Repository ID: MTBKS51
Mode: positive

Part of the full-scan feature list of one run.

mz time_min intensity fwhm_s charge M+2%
466.419 15.91 1.5e2 4 - -
540.528 15.92 2.3e2 66 - -
576.527 15.93 2.9e2 89 1 -
604.557 15.94 2.3e2 69 - -
588.526 15.94 2.2e2 87 - -
561.494 15.94 1.5e2 13 - -
564.527 15.95 3.3e2 131 - -
466.413 15.95 1.5e2 12 - -
284.289 15.96 2.1e2 9 1 -
518.449 15.96 1.8e2 33 - -
632.580 15.96 1.5e2 15 1 -
509.467 15.96 1.4e2 24 - -
590.541 15.97 2.6e2 146 1 -
539.516 15.97 1.6e2 51 - -
492.435 15.97 1.6e2 53 - -
582.566 15.97 1.5e2 11 - -
600.509 15.99 1.7e2 4 - -
531.414 16.00 1.7e2 10 - -
310.301 16.02 9.1e2 8 1 -
616.554 16.02 1.7e2 31 - -
600.517 16.02 1.6e2 6 - -
602.537 16.03 2.0e2 96 - -
554.542 16.04 2.6e2 40 - -
602.545 16.04 1.9e2 5 - -
424.359 16.04 1.4e2 23 - -
636.615 16.04 1.4e2 6 1 -
578.544 16.05 3.0e2 54 - -
556.438 16.05 1.4e2 13 - -
468.400 16.07 1.9e2 4 - -
549.495 16.07 1.6e2 25 - -
521.463 16.07 1.5e2 38 - -
581.557 16.07 1.4e2 22 - -
630.570 16.08 1.4e2 20 - -
634.599 16.08 1.6e2 55 1 -
498.486 16.08 1.6e2 24 - -
566.542 16.09 3.0e2 112 - -
568.556 16.09 2.0e2 54 - -
614.497 16.10 2.4e2 22 - -
540.523 16.12 2.0e2 4 - -
628.540 16.12 1.5e2 11 - -
638.605 16.13 1.4e2 6 - -
523.486 16.13 1.4e2 4 - -
606.571 16.14 2.2e2 53 - -
579.545 16.16 1.6e2 36 - -
607.569 16.16 1.4e2 3 - -
336.316 16.17 2.9e2 7 - -
524.491 16.17 2.5e2 6 - -
468.406 16.18 1.9e2 10 - -
577.523 16.19 1.6e2 2 - -
537.492 16.20 1.5e2 16 - -
529.414 16.20 1.5e2 17 - -
454.366 16.20 1.4e2 4 - -
572.453 16.21 2.3e2 8 - -
658.491 16.22 1.5e2 35 - -
593.549 16.23 1.6e2 18 - -
579.538 16.23 1.4e2 3 - -
401.278 16.24 1.4e2 26 1 -
537.501 16.24 1.4e2 4 - -
650.623 16.26 1.4e2 15 1 -
628.174 16.27 1.9e2 5 - -
556.440 16.27 1.5e2 8 - -
565.523 16.28 1.7e2 17 - -
632.582 16.28 1.6e2 36 - -
523.475 16.28 1.4e2 5 - -
618.570 16.29 1.8e2 49 - -
620.581 16.29 1.8e2 5 - -
551.508 16.30 1.6e2 24 - -
607.270 16.32 1.7e3 5 1 12
440.351 16.32 2.4e2 40 - -
606.263 16.33 7.4e2 5 - -
524.490 16.34 2.2e2 5 - -
438.373 16.34 1.4e2 13 - -
606.572 16.35 2.2e2 17 - -
482.422 16.35 2.2e2 12 - -
560.496 16.35 1.6e2 18 - -
454.365 16.35 1.5e2 4 - -
582.571 16.36 1.8e2 37 - -
608.589 16.36 1.7e2 6 - -
622.596 16.37 1.5e2 8 - -
876.622 16.38 1.4e2 7 1 30
594.571 16.39 2.2e2 59 - -
600.495 16.40 2.0e2 5 - -
608.583 16.41 1.9e2 76 - -
579.543 16.41 1.5e2 16 - -
832.604 16.42 2.2e2 8 1 29
837.562 16.43 1.4e2 9 - -
578.542 16.44 2.5e2 10 - -
744.556 16.46 3.6e2 8 1 32
788.579 16.46 2.7e2 9 1 -
532.466 16.46 1.4e2 10 - -
749.516 16.46 1.4e2 9 1 -
574.509 16.47 1.6e2 4 - -
605.548 16.47 1.5e2 15 - -
571.456 16.48 1.5e2 22 - -
700.535 16.50 3.9e2 10 1 -
600.495 16.50 1.7e2 5 - -
447.310 16.52 2.6e2 4 - -
522.487 16.52 1.8e2 7 - -
636.610 16.52 1.5e2 15 - -
454.374 16.52 2.0e2 6 - -
